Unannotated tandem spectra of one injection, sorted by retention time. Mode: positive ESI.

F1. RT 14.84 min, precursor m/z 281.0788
m/z	rel. int.
281.0812	1.000
216.0392	0.374
267.0819	0.240
208.8831	0.193
259.9060	0.172
268.0252	0.172
245.0826	0.154
229.0215	0.145
245.1233	0.131
217.0458	0.128
259.0626	0.125
276.9702	0.122
185.0642	0.119
190.8755	0.119
258.0575	0.119
203.1571	0.116
213.9233	0.113
265.2147	0.113
272.0575	0.110
174.9679	0.107
218.0603	0.107
260.8897	0.107

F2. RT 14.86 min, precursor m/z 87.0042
m/z	rel. int.
87.0023	1.000
76.9988	0.675

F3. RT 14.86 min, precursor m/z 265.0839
m/z	rel. int.
265.0865	1.000
213.0530	0.188
218.0564	0.126
124.9695	0.104
160.0275	0.102
121.0230	0.073
196.0917	0.073
196.9294	0.073
226.8996	0.073
235.8677	0.073
241.0495	0.073
150.0782	0.070
232.9872	0.070
177.9796	0.068
259.1036	0.066
131.0501	0.062
254.0529	0.060
254.8933	0.055
202.8995	0.053
239.9978	0.053
258.9634	0.053
183.9696	0.051

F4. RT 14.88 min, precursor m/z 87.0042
m/z	rel. int.
77.0027	1.000
87.0021	0.629
79.9408	0.310

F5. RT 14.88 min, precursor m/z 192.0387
m/z	rel. int.
172.0266	1.000
192.0403	0.851
185.0647	0.601
128.9526	0.564
149.9429	0.564
135.0456	0.521
173.1004	0.441
181.0329	0.415
146.9661	0.410
189.0564	0.346
190.0632	0.319
188.0565	0.266
128.9197	0.234
156.0076	0.229
167.9771	0.229
160.0163	0.223
105.9685	0.218
144.9574	0.218
173.0569	0.218
151.0149	0.213
152.0980	0.213
160.0483	0.213

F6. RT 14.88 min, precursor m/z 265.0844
m/z	rel. int.
265.0869	1.000
213.0536	0.184
252.9101	0.173
210.0774	0.169
218.0708	0.157
214.0560	0.139
177.0428	0.137
159.0478	0.133
253.8812	0.115
151.0401	0.106
170.0459	0.103
222.0040	0.099
185.0571	0.094
211.0780	0.094
240.8953	0.090
113.0600	0.088
254.8881	0.083
128.8707	0.081
165.0171	0.081
182.0499	0.081
261.9044	0.081
154.0848	0.079

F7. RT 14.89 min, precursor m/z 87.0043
m/z	rel. int.
77.0000	1.000
87.0044	0.459
82.9964	0.338
77.9987	0.135

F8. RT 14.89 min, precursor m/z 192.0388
m/z	rel. int.
128.9475	1.000
192.0387	0.720
172.0295	0.698
151.0139	0.550
105.9636	0.545
185.0610	0.545
189.0547	0.545
158.0729	0.492
164.9837	0.460
190.0357	0.455
146.9634	0.434
115.9641	0.402
181.0334	0.360
170.9722	0.354
149.9477	0.349
190.0567	0.333
148.9886	0.323
123.9631	0.302
125.0009	0.265
169.0304	0.238
160.0546	0.228
170.9895	0.228

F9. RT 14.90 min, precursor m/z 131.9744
m/z	rel. int.
122.0187	1.000
113.9615	0.935
86.0971	0.565
104.0073	0.415
131.9762	0.285
90.9032	0.280
80.9921	0.275
97.0132	0.260
110.9915	0.225
109.0054	0.210
117.9395	0.185
121.9635	0.185
128.9514	0.185
88.0130	0.175
84.9596	0.165
118.9832	0.165
127.0020	0.160
86.0590	0.155
115.9634	0.150
122.9654	0.150
90.9759	0.145
89.9421	0.130

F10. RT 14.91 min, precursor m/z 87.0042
m/z	rel. int.
87.0051	1.000
77.0003	0.613
79.9417	0.349
74.9736	0.217

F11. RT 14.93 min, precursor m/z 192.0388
m/z	rel. int.
128.9508	1.000
146.9659	0.935
185.0607	0.587
172.0261	0.583
192.0376	0.413
164.9828	0.361
169.0678	0.339
181.0343	0.296
150.9545	0.287
167.9608	0.283
84.9584	0.278
135.0398	0.257
160.0160	0.257
174.1349	0.244
189.0537	0.239
163.0223	0.213
147.0382	0.204
132.0566	0.196
187.0475	0.196
151.0195	0.183
152.9664	0.183
116.9849	0.178

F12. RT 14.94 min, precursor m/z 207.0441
m/z	rel. int.
84.9566	1.000
159.9546	0.845
175.0211	0.727
184.9550	0.655
177.9692	0.536
187.0782	0.527
125.9880	0.473
167.9630	0.455
202.9612	0.446
123.1239	0.418
172.0594	0.382
149.0598	0.354
164.0661	0.354
193.0530	0.354
143.9988	0.345
167.0330	0.345
175.0399	0.345
205.0371	0.345
185.0618	0.336
141.0031	0.327
133.1014	0.309
145.0321	0.309

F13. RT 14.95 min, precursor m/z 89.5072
m/z	rel. int.
87.0049	1.000
77.9995	0.399
86.0057	0.159
82.9971	0.124
78.9977	0.102
81.9388	0.087
77.0026	0.067
88.0054	0.051
78.9302	0.050
79.9407	0.037

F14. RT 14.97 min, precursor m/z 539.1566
m/z	rel. int.
281.0795	1.000
299.0909	0.182
282.0845	0.169
349.0593	0.048
512.9409	0.038
213.0574	0.037
283.0284	0.037
243.1070	0.036
295.1029	0.032
403.0721	0.032
411.1376	0.030
416.0711	0.030
437.4336	0.030
405.0895	0.028
84.9586	0.026
279.1128	0.026
427.9801	0.026
229.0872	0.026
290.0553	0.026
377.0935	0.026
310.8821	0.025
318.2690	0.025

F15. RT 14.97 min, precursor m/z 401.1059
m/z	rel. int.
377.0285	1.000
213.0547	0.716
378.0373	0.534
359.0181	0.501
336.9948	0.499
185.0612	0.461
200.0473	0.397
243.0669	0.354
335.1241	0.316
379.0363	0.271
371.0990	0.266
379.0997	0.228
378.1021	0.225
186.0663	0.220
245.1201	0.203
176.9659	0.198
385.0842	0.198
187.0423	0.195
183.0807	0.190
198.0650	0.182
214.0557	0.175
229.0866	0.172

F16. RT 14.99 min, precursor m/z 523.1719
m/z	rel. int.
265.0849	1.000
281.0797	0.577
266.0884	0.215
213.0549	0.141
267.0980	0.104
243.0610	0.062
258.0833	0.058
259.1005	0.052
228.0458	0.046
282.0913	0.041
229.0844	0.039
299.0758	0.039
213.0092	0.038
245.1182	0.037
254.8975	0.037
214.0813	0.033
267.1365	0.033
282.9363	0.033
299.1035	0.033
214.0589	0.032
269.9895	0.031
276.7703	0.031

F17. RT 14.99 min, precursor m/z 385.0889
m/z	rel. int.
213.0546	1.000
364.0233	0.427
343.0299	0.359
346.0126	0.293
229.0852	0.291
211.0726	0.279
361.0377	0.271
371.1024	0.268
185.0629	0.242
363.0590	0.239
259.1012	0.236
303.0268	0.202
326.1298	0.199
359.0468	0.197
301.0190	0.194
381.1168	0.182
285.0478	0.179
347.0212	0.179
256.1018	0.177
272.0644	0.177
365.0266	0.177
123.1279	0.160

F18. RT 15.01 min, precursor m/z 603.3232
m/z	rel. int.
345.2424	1.000
349.1384	0.334
213.0549	0.269
346.2480	0.182
243.1698	0.171
125.0569	0.111
374.0059	0.089
228.0756	0.075
183.0999	0.059
281.0807	0.056
214.0612	0.054
377.0248	0.054
491.1603	0.043
227.0373	0.040
336.9909	0.040
350.1433	0.038
301.0617	0.037
161.0340	0.036
229.0866	0.035
267.0299	0.034
343.2359	0.033
185.0677	0.031

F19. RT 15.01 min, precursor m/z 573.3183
m/z	rel. int.
345.2405	1.000
349.1423	0.544
243.1705	0.328
346.2415	0.303
125.0564	0.168
213.0511	0.063
251.0632	0.062
183.1006	0.061
347.0211	0.053
81.0341	0.050
107.0865	0.043
243.0639	0.043
363.0540	0.036
321.0602	0.034
364.0323	0.033
143.0661	0.032
344.0398	0.030
265.0894	0.029
327.1599	0.029
331.0425	0.027
361.0490	0.027
105.0704	0.026

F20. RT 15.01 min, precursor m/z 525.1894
m/z	rel. int.
265.0836	1.000
281.0787	0.465
267.0966	0.190
266.0830	0.176
299.0857	0.118
268.1021	0.097
282.0870	0.087
213.0517	0.044
105.0693	0.042
280.1338	0.034
243.0656	0.031
440.0650	0.030
283.0934	0.028
411.1248	0.027
303.0379	0.027
141.0194	0.026
462.3811	0.026
387.1033	0.026
192.8374	0.025
201.0514	0.024
267.0447	0.024
274.9650	0.024

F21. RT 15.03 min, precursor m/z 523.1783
m/z	rel. int.
265.0847	1.000
281.0795	0.473
267.0980	0.265
266.0870	0.203
299.0916	0.145
371.1099	0.107
282.0790	0.104
243.0660	0.090
213.0534	0.080
416.1149	0.066
303.0628	0.049
259.0935	0.044
168.0560	0.043
189.0522	0.043
407.1106	0.042
265.0466	0.040
290.9561	0.038
273.7889	0.036
483.8885	0.036
378.1756	0.034
88.9688	0.033
283.0649	0.033

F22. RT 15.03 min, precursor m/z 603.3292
m/z	rel. int.
345.2423	1.000
349.1409	0.434
346.2454	0.240
243.1728	0.231
213.0564	0.205
228.0805	0.117
243.0664	0.102
125.0573	0.099
374.0125	0.083
386.1078	0.066
375.0158	0.063
491.1487	0.062
363.2438	0.052
244.1734	0.050
281.0827	0.048
258.0902	0.035
299.0970	0.035
302.9944	0.033
525.0582	0.032
205.0493	0.031
229.0859	0.031
385.0981	0.030

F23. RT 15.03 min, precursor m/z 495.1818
m/z	rel. int.
265.0849	1.000
251.0698	0.312
267.1014	0.295
266.0895	0.185
213.0562	0.088
252.0736	0.054
268.1057	0.054
229.0880	0.053
269.0810	0.041
243.0664	0.027
285.1137	0.023
286.1122	0.023
385.0982	0.022
386.1003	0.022
378.1045	0.019
185.0597	0.017
230.0910	0.016
409.0835	0.016
379.1050	0.015
118.9439	0.015
106.9572	0.014
187.0429	0.014

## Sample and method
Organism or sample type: Citrus sinensis
Acquired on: maXis 4G
Preparation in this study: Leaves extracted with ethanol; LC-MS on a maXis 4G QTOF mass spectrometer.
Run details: material: leaf; extract: ethanol; method: maXis 4G LC-MS
Data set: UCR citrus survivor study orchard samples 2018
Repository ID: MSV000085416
